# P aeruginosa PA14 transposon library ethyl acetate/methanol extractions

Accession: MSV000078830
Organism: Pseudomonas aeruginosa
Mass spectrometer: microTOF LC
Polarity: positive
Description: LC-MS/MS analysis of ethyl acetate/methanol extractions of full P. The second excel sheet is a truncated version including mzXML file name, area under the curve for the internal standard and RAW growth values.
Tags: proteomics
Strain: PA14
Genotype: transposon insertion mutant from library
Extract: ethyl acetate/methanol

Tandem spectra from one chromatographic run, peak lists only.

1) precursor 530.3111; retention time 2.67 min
Major, over 10%:
155.0829; 217.1322; 229.1554; 230.1592; 286.1790; 302.1546; 383.2309
Minor, up to 10%:
120.0837; 127.0872; 183.1501; 245.1294; 252.1349; 268.1680; 284.1418; 384.2310; 393.2091; 399.2020; 443.2277

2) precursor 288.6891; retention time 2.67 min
Major, over 10%:
86.0927; 110.0723; 116.0707; 178.1339; 179.1340; 206.1291; 223.1545; 224.1614; 251.1541; 287.1875
Minor, up to 10%:
81.0393; 82.0523; 83.0600; 84.0855; 93.0439; 95.0625; 107.0678; 111.0736; 112.0916; 117.0788; 121.0429; 138.0681; 139.0660; 145.0520; 150.1284; 151.1329; 166.0627; 183.1503; 184.1420; 188.1099; 191.1292; 192.1135; 207.1364; 233.1438; 236.1488; 252.1718

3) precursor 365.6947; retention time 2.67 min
Major, over 10%:
84.0440; 88.9403; 130.0854; 137.1186; 139.0735; 147.1151; 167.0812; 168.0808; 169.1451; 215.0727; 217.1399; 244.1679; 245.1716; 271.1399; 347.1475
Minor, up to 10%:
70.0663; 110.0727; 122.0618; 178.1313; 184.1014; 195.0979; 199.0703; 200.0878; 202.1397; 210.1377; 211.0905; 218.1308; 225.1397; 226.1485; 246.1853; 252.1617; 256.1042; 266.0838; 302.1766; 342.1893

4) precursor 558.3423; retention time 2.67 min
Major, over 10%:
263.1399; 360.1934; 361.1940
Minor, up to 10%:
70.0655; 166.0890; 171.1507; 195.1118; 199.1442; 264.1405; 326.2079; 344.1758

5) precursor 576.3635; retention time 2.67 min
Major, over 10%:
110.0752; 116.0716; 178.1348; 183.1508; 184.1469; 211.1431; 213.1244; 223.1548; 224.1587; 229.1518; 251.1514; 252.1528; 326.2073; 360.1988
Minor, up to 10%:
70.0610; 72.0867; 117.0788; 156.0620; 186.1046; 187.0798; 195.1597; 199.1873; 212.1506; 216.1022; 218.1308; 230.1534; 245.1064; 286.1731; 294.1641; 300.1302; 313.1890; 330.1880; 420.6861; 433.2904; 439.2910; 461.2897

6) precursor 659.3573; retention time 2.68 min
Major, over 10%:
141.1022; 169.1006; 199.1093; 227.1038; 229.1237; 245.1254; 247.1331; 316.1673; 344.1818; 345.1874; 491.2469
Minor, up to 10%:
70.0647; 120.0783; 170.0997; 183.1168; 200.1082; 211.1441; 217.1366; 218.1402; 228.1047; 288.1664; 298.1509; 326.1824; 342.1853; 346.1861; 366.8241; 370.2163; 374.1708; 392.1822; 413.2108; 492.2437; 542.2613; 543.2902; 588.3016; 613.3417

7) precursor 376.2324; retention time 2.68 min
Major, over 10%:
120.0814; 121.0815; 217.1297; 229.1540; 230.1567
Minor, up to 10%:
116.0671; 129.1039; 150.1238; 166.1493; 167.0790; 180.1190; 181.0869; 183.1427; 189.0640; 218.1402; 220.0082; 226.1198; 233.1610; 235.1312; 237.1391; 244.1693; 246.1253; 249.1243; 257.1048; 259.1324; 263.1392; 264.1489; 265.1074; 265.1801; 268.1465; 269.1181; 288.1497; 289.0312; 304.1410; 315.1435; 374.1977

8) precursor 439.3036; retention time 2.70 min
Major, over 10%:
183.1503; 211.1466; 229.1564; 326.2095
Minor, up to 10%:
70.0663; 86.0968; 116.0713; 184.1546; 212.1487; 324.2315

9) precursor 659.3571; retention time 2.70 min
Major, over 10%:
141.1045; 169.0990; 227.1035; 344.1839; 345.1845
Minor, up to 10%:
199.1083; 217.1325; 228.1077; 229.1207; 245.1256; 247.1293; 316.1680; 326.1747; 491.2518

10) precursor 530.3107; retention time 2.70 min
Major, over 10%:
127.0895; 155.0829; 217.1367; 229.1573; 230.1609; 286.1781; 383.2332
Minor, up to 10%:
86.1021; 120.0815; 156.0870; 218.1375; 245.1318; 252.1358; 270.1553; 284.1356; 302.1534; 337.2235; 365.2240; 384.2334; 393.2088; 394.2159; 443.2323

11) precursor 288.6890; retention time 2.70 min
Major, over 10%:
70.0666; 110.0725; 116.0706; 178.1345; 223.1564; 251.1501; 252.1537
Minor, up to 10%:
83.0600; 86.0979; 95.0590; 123.0497; 123.1133; 138.0981; 140.0449; 151.1251; 152.0792; 155.1013; 169.1368; 170.0831; 178.0340; 179.1384; 181.0990; 183.1419; 184.1274; 193.1338; 194.1015; 197.1594; 199.1063; 206.1332; 217.0966; 224.1560

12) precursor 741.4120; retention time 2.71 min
Major, over 10%:
155.0830; 183.1521; 217.1369; 230.1157; 231.1184; 240.1736; 245.1301; 252.1377; 284.1406; 302.1451; 337.2262; 365.2188; 399.2003; 484.2923; 485.2933; 512.2878; 513.2880; 594.3268
Minor, up to 10%:
120.0799; 127.0912; 156.0859; 188.1428; 212.1419; 229.1587; 246.1342; 269.1599; 285.1939; 338.2313; 347.2149; 358.2198; 366.2339; 440.2507; 497.2718; 498.2805; 595.3341; 724.3868

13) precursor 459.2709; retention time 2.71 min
Major, over 10%:
70.0684; 98.0589; 169.1346; 197.1281; 213.1235; 263.1389; 264.1425; 360.1944
Minor, up to 10%:
120.0808; 126.0371; 153.1456; 159.0945; 166.0889; 170.1330; 180.1217; 185.0974; 185.1581; 195.1129; 201.1301; 211.1439; 217.1341; 223.1653; 227.0985; 229.1911; 231.1798; 235.1019; 242.1615; 244.1693; 254.0885; 288.3553; 341.1290; 342.0833; 359.1251; 364.2041; 413.2543; 425.1955

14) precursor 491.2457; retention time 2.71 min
Major, over 10%:
70.0634; 104.0537; 110.0763; 116.0740; 120.0855; 127.0912; 173.1140; 181.0945; 185.1060; 201.1063; 202.1035; 214.1017; 217.1371; 227.1098; 229.1046; 235.1377; 244.1563; 245.1328; 246.1325; 247.1364; 263.1396; 264.1453; 265.0659; 282.1702; 286.1407; 328.1756; 330.1525; 358.1614; 360.1961; 361.2027; 376.1701; 377.1690; 380.1227; 479.2824; 486.6504
Minor, up to 10%:
261.1247

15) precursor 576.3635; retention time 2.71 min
Major, over 10%:
110.0745; 178.1355; 183.1504; 184.1516; 211.1443; 212.1472; 223.1577; 224.1603; 229.1544; 251.1524; 252.1559; 326.2080
Minor, up to 10%:
87.1045; 116.0735; 121.0920; 122.0689; 136.0757; 138.0681; 156.0859; 169.0954; 190.0557; 206.1293; 215.1288; 230.2697; 240.9332; 294.1533; 324.2311; 327.2177; 328.2097; 344.1731; 348.1935; 387.1559; 440.2975; 448.9800; 461.2946; 464.2550

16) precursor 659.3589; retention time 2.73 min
Major, over 10%:
141.1028; 169.0991; 199.1096; 227.1043; 229.1181; 344.1834; 345.1873; 491.2502
Minor, up to 10%:
70.0665; 120.0809; 170.1010; 217.1359; 228.1074; 245.1284; 247.1302; 298.1560; 316.1674; 326.1740; 346.1895; 542.2628

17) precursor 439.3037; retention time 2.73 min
Major, over 10%:
70.0657; 116.0717; 183.1496; 211.1461; 212.1463; 229.1552; 326.2100
Minor, up to 10%:
86.0968; 98.0597; 184.1524; 230.1568; 255.1747; 324.2249; 327.2118

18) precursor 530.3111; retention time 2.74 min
Major, over 10%:
127.0890; 155.0835; 217.1329; 229.1567; 230.1572; 286.1794; 383.2261
Minor, up to 10%:
70.0684; 120.0819; 183.1498; 245.1281; 284.1449; 302.1515; 337.2292; 376.2202; 384.2348

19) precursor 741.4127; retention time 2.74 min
Major, over 10%:
155.0821; 183.1536; 211.1419; 213.0885; 217.1347; 230.1156; 245.1278; 252.1339; 302.1484; 326.2092; 337.2254; 338.2282; 365.2215; 399.1993; 484.2918; 485.2986; 497.2737; 512.2856; 513.2816; 594.3224
Minor, up to 10%:
127.0903; 171.1570; 172.1090; 218.1183; 231.1124; 233.1219; 240.1721; 285.2025; 371.2040; 400.2052; 440.2495; 466.2805; 577.2997; 581.3391; 595.3257; 725.3719

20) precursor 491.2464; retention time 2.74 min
Major, over 10%:
70.0663; 104.0538; 116.0739; 120.0798; 125.0729; 173.1024; 181.0979; 201.1064; 217.1373; 218.1365; 229.1028; 245.1295; 246.1398; 263.1391; 292.1340; 328.1679; 330.1541; 358.1687; 360.1915; 376.1682; 377.1818
Minor, up to 10%:
148.0807; 180.0590; 187.0971; 202.1095; 203.1142; 211.1459; 226.1100; 230.1408; 231.1077; 236.1486; 264.1487; 285.1925; 370.1641; 439.6554; 463.2042

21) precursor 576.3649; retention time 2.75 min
Major, over 10%:
110.0711; 178.1325; 183.1478; 211.1439; 223.1589; 229.1554; 251.1498; 326.2089; 433.2944
Minor, up to 10%:
116.0709; 127.0911; 138.0680; 141.0195; 141.1103; 142.1723; 147.0856; 179.1450; 184.1555; 193.1346; 206.1264; 212.1510; 213.8777; 217.1284; 224.1636; 225.1309; 227.0695; 252.1549; 278.1536; 286.1581; 324.2230; 325.2558; 327.2054; 348.1996; 434.3123; 461.2874; 537.2559

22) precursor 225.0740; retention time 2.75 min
Major, over 10%:
179.0621; 197.0694; 207.0593
Minor, up to 10%:
152.0521; 170.0585; 171.0570; 178.0316; 180.0646; 181.0782; 182.0777; 208.0582

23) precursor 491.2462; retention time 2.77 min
Major, over 10%:
70.0671; 104.0545; 116.0758; 120.0825; 181.1020; 201.1065; 202.1081; 217.1319; 229.1169; 230.1120; 231.0922; 235.1504; 245.1295; 246.1315; 263.1384; 307.1196; 328.1583; 360.1913; 376.1699; 394.1725
Minor, up to 10%:
109.0420; 121.0777; 136.0383; 184.0925; 199.1172; 207.0810; 211.1458; 218.1370; 255.1255; 282.1006; 308.0771; 331.1554; 361.2214; 374.1438; 378.1779; 381.6714

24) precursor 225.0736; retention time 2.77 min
Major, over 10%:
152.0470; 179.0611; 180.0629; 207.0564
Minor, up to 10%:
153.0478; 170.0631; 181.0774; 197.0727; 208.0562

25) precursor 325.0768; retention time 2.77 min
Major, over 10%:
94.0650; 120.0442; 146.0271; 172.0452; 190.0336; 191.0361; 203.1194
Minor, up to 10%:
70.0716; 114.0311; 119.0454; 126.0369; 127.0479; 128.0517; 130.0542; 136.9990; 139.0432; 147.0392; 148.0276; 149.0555; 167.0623; 178.0279; 185.0971; 188.1446; 197.0696; 198.1089; 202.1213; 205.0406; 211.0881; 212.1101; 220.0646; 229.1583; 250.1109; 281.1674; 310.1166; 313.2450; 321.1916

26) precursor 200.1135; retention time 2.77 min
Major, over 10%:
159.0699; 160.0724; 168.0817; 172.0762; 173.0802; 184.0763; 185.0818; 198.0820
Minor, up to 10%:
130.0660; 144.0403; 146.0592; 154.0617; 156.0741; 158.0508; 169.0785; 170.0579; 171.0985; 183.0734; 186.0870

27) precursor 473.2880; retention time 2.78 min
Major, over 10%:
217.1323; 229.1570; 230.1608; 247.0454
Minor, up to 10%:
114.0978; 116.0703; 120.0832; 126.0624; 171.1485; 178.1396; 183.1483; 197.1322; 206.1282; 218.1311; 245.1335; 246.0650; 247.1279; 248.0587; 253.0934; 263.1427; 283.0864; 287.1763; 294.0763; 331.1910; 360.2036; 371.2070; 376.2278; 392.2030

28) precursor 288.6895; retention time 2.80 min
Major, over 10%:
95.0608; 110.0722; 116.0729; 178.1347; 223.1584; 224.1581; 251.1530
Minor, up to 10%:
70.0671; 83.0588; 87.1043; 93.0438; 111.0719; 136.0829; 138.0694; 155.0919; 166.0572; 179.1402; 183.1496; 194.1279; 206.1283; 233.1433; 252.1546

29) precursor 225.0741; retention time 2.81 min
Major, over 10%:
179.0614; 207.0558; 208.0552
Minor, up to 10%:
152.0532; 153.0430; 170.0668; 171.0575; 180.0677; 197.0701

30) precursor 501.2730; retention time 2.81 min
Major, over 10%:
70.0656; 105.9888; 136.0744; 155.0818; 183.0936; 197.1680; 204.1380; 211.0864; 213.0903; 217.1386; 226.1577; 229.0964; 230.1125; 231.1164; 233.1295; 240.1690; 245.1323; 246.1349; 251.1401; 252.1278; 253.1340; 261.1264; 263.1181; 264.1738; 269.1644; 285.1575; 301.1938; 329.1828; 337.2198; 338.2179; 344.1016; 350.1342; 387.2164; 408.1937
Minor, up to 10%:
184.0831; 210.1559

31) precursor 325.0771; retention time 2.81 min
Major, over 10%:
70.0662; 120.0453; 127.0623; 137.0117; 146.0270; 172.0438; 190.0306; 191.0379; 325.0757
Minor, up to 10%:
84.0210; 94.0671; 116.0738; 119.0385; 147.0237; 154.1408; 160.0430; 162.0410; 163.0336; 174.0416; 181.0437; 181.1038; 183.1510; 185.0970; 192.0351; 198.0461; 206.0312; 209.0964; 211.0809; 219.0540; 220.0551; 222.0358; 224.0252; 279.0577; 317.1490; 322.1976; 323.1594

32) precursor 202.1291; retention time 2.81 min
Major, over 10%:
159.0679; 160.0761
Minor, up to 10%:
117.0648; 118.0703; 130.0577; 131.0707; 132.0754; 133.0514; 158.0642; 172.0811; 180.0674; 184.0752

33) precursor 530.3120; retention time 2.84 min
Major, over 10%:
127.0880; 155.0823; 229.1563
Minor, up to 10%:
70.0652; 120.0819; 183.1502; 217.1351; 230.1594; 284.1395; 302.1483; 383.2298

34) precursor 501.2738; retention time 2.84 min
Major, over 10%:
70.0672; 133.0588; 136.0778; 155.0819; 183.1508; 213.0861; 217.1330; 229.0978; 230.1128; 233.1298; 240.1753; 245.1295; 252.1337; 261.1227; 337.2256; 408.1918
Minor, up to 10%:
120.0848; 184.1161; 188.1057; 204.1380; 231.1187; 255.1561; 262.1228; 269.1617; 290.1461; 301.1935; 302.1509; 318.1489; 329.1863; 338.2247; 365.2151; 366.2264; 371.2105; 390.1866; 415.1984; 484.2790

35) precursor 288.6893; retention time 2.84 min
Major, over 10%:
95.0572; 110.0724; 116.0723; 123.0537; 178.1333; 179.1358; 206.1276; 223.1554; 224.1673; 251.1487
Minor, up to 10%:
70.0636; 81.0450; 83.0598; 86.0918; 93.0461; 111.0748; 112.0779; 123.1202; 136.0870; 138.0679; 145.0441; 149.0945; 155.0839; 159.0701; 181.1111; 190.1345; 207.1360; 235.1210; 252.1537; 274.2234

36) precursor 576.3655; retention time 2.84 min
Major, over 10%:
110.0725; 178.1345; 183.1488; 211.1439; 223.1559; 224.1607; 229.1562; 251.1509; 252.1541; 326.2059; 461.2856
Minor, up to 10%:
86.0901; 116.0693; 123.0778; 138.0679; 166.0668; 179.1382; 184.1508; 185.0919; 204.1380; 206.1259; 212.1430; 221.0965; 234.1220; 244.1290; 259.0807; 290.1327; 302.2049; 314.6793; 324.2296; 327.2053; 341.1755; 350.3132; 351.1249; 439.2793; 563.6330

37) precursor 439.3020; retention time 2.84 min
Major, over 10%:
86.0945; 126.0584; 183.1516; 195.1060; 211.1436; 213.1224; 226.1568; 229.1559; 230.1579; 326.2091; 327.2117
Minor, up to 10%:
70.0647; 71.0674; 98.0587; 116.0738; 120.0781; 121.0637; 129.1037; 136.0754; 153.0980; 155.0839; 155.1474; 167.1117; 172.1088; 209.0946; 212.1472; 216.1393; 217.1277; 225.1581; 245.1260; 280.2089; 314.1594; 344.6812; 389.2262; 394.6915; 410.2013

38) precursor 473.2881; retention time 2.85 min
Major, over 10%:
70.0662; 217.1331; 229.1530; 247.0451
Minor, up to 10%:
120.0839; 129.1037; 164.0851; 167.1200; 181.1381; 183.1468; 206.0824; 211.1512; 212.1008; 215.1378; 218.1374; 230.1596; 245.1311; 246.0660; 248.0486; 257.1182; 263.1698; 284.1544; 346.2331; 356.2194; 362.1837; 376.2289; 394.1978; 432.2555

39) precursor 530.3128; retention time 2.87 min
Major, over 10%:
127.0886; 155.0826; 229.1569
Minor, up to 10%:
70.0657; 230.1586; 284.1413; 302.1489

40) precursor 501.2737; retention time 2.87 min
Major, over 10%:
70.0668; 136.0738; 155.0846; 183.1491; 213.0904; 217.1315; 230.1162; 233.1293; 245.1298; 252.1333; 261.1274; 301.1999; 337.2198; 390.1841
Minor, up to 10%:
120.0825; 156.0810; 172.1172; 204.1350; 211.1460; 214.0951; 218.1436; 231.1193; 240.1691; 253.1340; 262.1265; 269.1621; 279.1429; 302.1778; 318.1423; 329.1840; 336.2136; 338.2249; 365.2174; 371.1922; 408.1936; 415.2054
